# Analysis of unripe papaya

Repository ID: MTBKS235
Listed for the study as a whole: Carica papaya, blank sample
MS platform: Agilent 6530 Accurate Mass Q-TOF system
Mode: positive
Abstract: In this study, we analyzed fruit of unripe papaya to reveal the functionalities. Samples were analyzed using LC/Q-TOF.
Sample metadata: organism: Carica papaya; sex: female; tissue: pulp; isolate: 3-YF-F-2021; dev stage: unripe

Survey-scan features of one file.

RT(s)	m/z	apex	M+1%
2176	172.096	1.8e3	-
2176	628.496	3.1e3	-
2176	704.501	1.5e3	-
2176	453.392	1.5e3	-
2177	452.387	3.6e3	-
2177	364.339	3.0e3	-
2177	450.354	1.8e3	-
2177	336.319	1.7e3	-
2177	440.357	1.3e3	-
2178	291.197	1.9e3	-
2178	444.393	1.4e3	-
2178	698.590	1.4e3	-
2178	392.287	2.2e3	-
2178	308.290	1.7e3	-
2178	405.288	1.6e3	-
2178	336.317	1.6e3	-
2178	703.818	1.5e3	-
2179	493.350	1.3e3	-
2179	291.195	2.4e3	-
2179	151.096	1.3e3	-
2179	193.144	1.3e3	-
2180	512.499	3.3e3	43
2180	392.291	1.9e3	-
2180	285.219	1.3e3	-
2182	405.295	1.3e3	-
2183	408.365	3.5e3	31
2183	584.470	3.6e3	-
2183	718.823	1.6e3	-
2183	704.502	1.5e3	49
2184	585.471	1.5e3	-
2185	718.505	1.4e3	-
2186	115.082	1.5e3	-
2186	591.421	1.4e3	35
2186	716.528	1.3e3	-
2186	370.428	1.5e3	-
2186	163.131	3.0e3	-
2186	452.320	1.8e3	-
2187	704.495	1.3e3	-
2187	502.407	1.3e3	-
2187	158.083	1.4e3	-
2187	230.245	1.4e3	-
2188	540.443	4.0e3	-
2188	704.155	1.6e3	-
2188	572.435	1.3e3	-
2189	537.148	1.3e3	-
2189	541.447	1.5e3	-
2189	556.171	3.2e3	-
2189	284.298	1.8e3	-
2189	718.831	1.3e3	-
2190	373.094	1.6e3	35
2191	270.279	3.0e3	-
2191	107.070	1.5e3	-
2192	392.287	2.0e3	-
2192	684.552	1.3e3	-
2192	716.521	1.3e3	-
2192	628.375	2.0e3	-
2193	304.296	1.3e3	-
2193	452.376	2.3e3	-
2194	403.231	1.3e3	-
2194	399.234	2.0e3	-
2194	497.424	1.4e3	-
2195	427.371	2.7e3	38
2195	172.100	1.7e3	-
2196	712.596	1.7e3	-
2196	408.359	1.7e3	-
2197	704.156	1.6e3	-
2197	628.371	1.8e3	-
2198	155.152	1.5e3	-
2198	144.981	1.4e3	-
2198	477.364	1.3e3	-
2199	445.382	2.3e3	-
2199	191.144	1.5e3	-
2199	421.320	2.0e3	-
2199	198.183	2.7e3	-
2199	486.387	2.1e3	35
2199	214.179	1.7e3	-
2199	101.071	1.3e3	-
2199	117.091	1.3e3	-
2200	418.369	1.5e3	-
2200	229.197	2.0e3	-
2200	408.304	1.6e3	-
2200	716.531	1.3e3	-
2201	227.182	4.0e3	-
2201	208.168	3.7e3	-
2201	209.156	2.7e3	-
2201	377.228	2.2e3	-
2201	173.131	1.3e3	-
2201	405.302	1.3e3	-
2201	424.281	1.3e3	-
2201	704.499	1.8e3	-
2201	431.379	1.4e3	-
2202	409.367	1.6e3	-
2203	172.097	2.1e3	-
2204	282.221	3.3e3	-
2204	282.273	1.4e3	-
2204	516.421	1.3e3	-
2204	718.500	1.5e3	-
2205	453.382	2.8e3	-
2205	347.312	1.9e3	32
2205	659.520	1.5e3	-
2205	209.157	1.4e3	-
2206	689.486	1.4e3	-
2207	684.556	1.4e3	-
2207	782.559	1.4e3	-
2207	453.375	3.0e3	-
2208	114.091	1.3e3	-
2209	172.100	1.5e3	-
2209	122.095	1.3e3	-
2209	303.285	1.4e3	-
2209	417.348	2.4e3	-
2209	291.194	1.8e3	-
2209	493.389	1.4e3	47
2209	484.383	1.4e3	-
2210	320.312	1.4e3	-
2210	312.359	1.3e3	-
2210	703.820	1.3e3	-
2210	466.389	1.3e3	-
2210	346.293	1.7e3	-
2210	312.360	1.4e3	-
2211	254.209	1.3e3	-
2211	436.342	1.6e3	-
2211	408.358	1.8e3	-
2211	712.604	1.4e3	-
2211	433.330	1.4e3	-
2211	493.382	1.4e3	-
2211	155.151	1.3e3	-
2212	408.365	1.5e3	-
2212	396.453	3.7e3	-
2212	440.354	1.3e3	-
2213	421.320	1.9e3	-
2213	450.369	1.9e3	-
2213	275.163	1.3e3	-
2213	397.456	1.6e3	-
2213	433.336	1.5e3	-
2213	419.473	1.4e3	-
2213	449.330	1.3e3	-
2215	704.152	1.5e3	-
2216	718.502	1.4e3	-
2216	471.340	1.4e3	-
2216	312.360	1.3e3	-
2216	748.528	1.3e3	-
2217	704.504	1.9e3	-
2217	59.060	2.2e3	-
2217	408.355	1.5e3	-
2217	173.131	1.4e3	-
2217	103.955	1.3e3	-
2217	296.293	2.8e3	-
2217	424.280	1.7e3	-
2217	214.178	1.6e3	-
2218	101.070	1.9e3	-
2218	208.168	3.9e3	-
2218	431.378	1.6e3	-
2218	486.388	1.9e3	-
2218	419.473	1.4e3	-
2218	628.498	1.3e3	-
2219	163.137	2.4e3	-
2219	191.143	1.7e3	-
2219	771.640	1.6e3	66
2219	193.153	1.8e3	-
2219	175.145	1.4e3	-
2219	245.192	3.5e3	-
2219	198.184	3.3e3	-
2220	163.133	2.6e3	-
2220	418.368	1.6e3	-
2220	405.294	1.3e3	-
2222	689.482	1.5e3	-
2224	689.484	1.5e3	64
2224	544.380	1.3e3	-
2224	672.524	1.3e3	-
2225	452.364	2.5e3	-
2225	704.157	1.4e3	-
2225	230.246	1.4e3	-
2226	449.331	1.5e3	-
2226	629.381	1.4e3	-
2226	659.522	2.3e3	-
2227	626.495	2.9e3	-
2227	417.353	1.5e3	-
2227	445.388	1.4e3	-
2227	663.454	1.3e3	-
2227	684.565	1.8e3	-
2227	616.466	1.5e3	-
2228	227.182	1.7e3	-
2228	842.665	1.5e3	-
2228	227.179	1.8e3	-
2229	414.354	1.6e3	-
2229	179.069	2.4e3	-
2229	612.469	1.6e3	42
2229	813.512	1.4e3	-
2229	291.194	1.9e3	-
2231	312.359	1.4e3	-
2231	611.464	3.1e3	-
2231	628.375	3.0e3	-
2231	773.515	1.8e3	-
2232	172.098	2.2e3	-
2232	130.050	2.0e3	-
2232	452.354	1.7e3	-
2233	698.584	2.5e3	59
2233	712.598	2.1e3	-
2233	417.356	1.7e3	-
2233	433.330	2.2e3	-
2233	516.422	1.6e3	34
2234	227.182	1.3e3	-
2234	674.470	1.5e3	-
2234	421.322	1.4e3	-
2234	726.612	1.3e3	-
2235	427.371	3.3e3	38
2235	656.526	1.4e3	-
2235	704.503	1.6e3	40
2236	370.311	1.6e3	-
2237	384.345	2.6e3	-
2237	663.453	1.3e3	-
2237	762.214	1.5e3	47
2238	611.467	1.3e3	-
2240	626.496	1.9e3	-
2241	452.353	1.4e3	-
2241	338.340	1.9e3	-
2241	366.372	1.3e3	-
2243	193.145	1.4e3	-
2243	628.513	1.4e3	-
2243	647.465	2.0e3	51
2243	617.461	1.9e3	-
2243	705.510	1.7e3	-
2243	447.345	1.4e3	-
2243	604.451	1.4e3	-
2243	312.361	1.3e3	-
2243	502.388	1.3e3	-
2243	660.486	1.3e3	-
2244	518.404	1.5e3	-
2244	384.347	1.4e3	-
2245	163.131	2.8e3	-
2245	762.219	1.6e3	-
2245	689.490	1.6e3	-
2246	698.594	1.8e3	-
2246	647.466	1.6e3	-
2246	663.451	1.3e3	-
2246	340.391	3.0e3	31
2246	179.069	1.7e3	-
2247	516.417	1.4e3	-
2248	230.247	1.3e3	-
2248	449.334	1.4e3	-
2248	114.091	1.5e3	-
2248	399.236	1.5e3	-
2248	726.613	1.3e3	-
2249	279.157	2.7e3	-
2249	433.337	1.6e3	-
2249	489.394	1.5e3	-
2249	291.194	1.3e3	-
2250	471.105	2.6e3	-
2250	473.100	2.0e3	-
2250	674.475	1.4e3	-
2250	427.374	3.2e3	-
2251	172.098	2.4e3	-
2251	658.519	1.7e3	-
2251	340.383	2.6e3	-
2251	657.521	1.5e3	-
2251	704.506	1.4e3	53
2251	629.382	1.5e3	-
2251	684.568	1.4e3	-
2252	656.516	3.0e3	-
2253	340.378	2.8e3	-
2253	712.603	2.2e3	-
2253	516.424	1.3e3	-
2253	698.585	2.8e3	-
2254	657.516	1.5e3	-
2255	291.195	1.3e3	-
2255	922.008	2.8e3	-
2255	312.360	1.5e3	-
2256	712.597	1.9e3	-
2256	452.351	1.3e3	-
2257	340.376	2.8e3	-
2257	279.159	2.5e3	-
2257	432.194	1.3e3	-
2257	155.150	1.7e3	-
2257	658.511	1.6e3	44
2258	634.463	1.3e3	39
2258	684.568	1.4e3	-
2258	432.188	1.3e3	-
2258	922.009	2.9e3	-
2259	698.580	2.4e3	-
2259	762.213	1.4e3	-
2259	572.430	1.3e3	-
2260	239.127	3.2e3	-
2260	712.606	1.9e3	-
2260	540.535	2.0e3	-
2260	172.097	1.9e3	-
2261	698.590	2.4e3	-
2262	340.390	2.7e3	-
2262	621.271	1.8e3	-
2262	634.471	1.3e3	-
2263	660.492	1.6e3	-
2263	484.386	1.4e3	-
2263	421.322	1.4e3	-
2263	172.101	1.7e3	-
2265	230.246	1.3e3	-
2265	656.536	1.3e3	-
2265	452.340	1.3e3	-
2265	689.486	1.3e3	-
2266	428.379	1.3e3	-
2266	279.158	2.4e3	-
2266	361.235	1.4e3	-
2267	172.099	2.1e3	-
2267	540.532	2.0e3	-
2267	286.298	1.5e3	-
2267	415.043	3.3e3	-
2268	567.579	1.3e3	-
2268	698.582	2.3e3	-
2268	452.321	1.3e3	-
2268	230.244	1.3e3	-
2269	392.288	2.4e3	-
2269	433.329	2.4e3	-
2269	704.507	1.5e3	-
2270	449.337	1.5e3	-
2270	674.474	1.5e3	-
2271	405.299	1.3e3	-
2271	115.086	2.4e3	-
2272	112.086	2.1e3	-
2272	172.096	1.7e3	-
2273	762.217	1.9e3	-
2273	366.374	1.5e3	-
2273	366.371	1.7e3	34
2275	658.518	1.6e3	-
2276	746.515	1.3e3	-
2277	629.387	1.8e3	-
2278	230.246	1.3e3	-
2278	452.320	1.5e3	-
2278	366.369	1.4e3	-
2279	356.278	1.3e3	-
2279	405.303	1.3e3	-
2279	572.428	1.8e3	56
2279	179.070	1.3e3	-
2279	244.189	2.0e3	-
2280	674.474	1.4e3	73
2282	658.521	1.4e3	-
2283	629.380	1.4e3	-
2284	172.097	2.0e3	-
2284	489.395	1.5e3	-
2286	433.329	2.2e3	-
2286	279.158	2.1e3	-
2286	427.373	3.0e3	38
2286	712.601	2.2e3	-
2286	658.513	1.4e3	-
2287	699.586	1.5e3	-
2287	742.611	1.5e3	-
2287	628.377	3.0e3	44
2287	778.227	2.9e3	-
2288	444.388	2.1e3	-
2288	756.631	1.3e3	-
2288	783.656	2.9e3	52
2288	742.622	1.9e3	-
2288	779.227	1.7e3	-
2288	777.229	3.2e3	-
2289	376.340	1.4e3	-
2289	341.302	2.2e3	-
2290	360.319	1.5e3	-
2291	488.392	3.9e3	-
2292	516.420	1.5e3	-
2292	656.528	1.3e3	-
2292	535.399	1.9e3	44
2292	398.228	2.6e3	43
2292	629.387	1.6e3	-
2292	663.455	1.4e3	-
2293	938.661	2.2e3	-
2293	684.567	1.7e3	-
2293	444.390	1.7e3	-
2293	616.459	1.5e3	-
2293	929.257	1.4e3	-
2294	605.441	1.5e3	-
2294	616.451	1.3e3	-
2295	244.192	1.3e3	-
2295	781.574	1.4e3	-
2295	158.081	1.3e3	-
2295	672.530	1.3e3	-
2298	513.388	1.6e3	63
2298	957.587	2.1e3	-
2298	942.616	1.6e3	-
2298	674.476	1.8e3	-
2298	726.615	1.4e3	-
2300	392.283	2.2e3	-
2300	364.255	1.5e3	-
2301	605.117	1.4e3	-
2301	941.612	3.0e3	-
2302	630.190	3.7e3	50
2302	371.102	1.4e3	-
2302	452.320	1.4e3	-
2302	629.379	1.6e3	-
2303	444.391	1.8e3	-
2303	371.098	1.4e3	-
2303	850.246	3.6e3	-
2303	938.286	1.3e3	-
2304	312.358	1.4e3	-
2304	794.574	2.5e3	-
2304	491.374	1.7e3	49
2304	852.244	2.4e3	-
2304	230.246	1.3e3	-
2305	427.373	3.0e3	-
2305	798.560	1.3e3	-
2305	795.581	1.3e3	-
2306	616.461	1.3e3	-
2306	605.444	1.5e3	-
2306	244.191	1.4e3	-
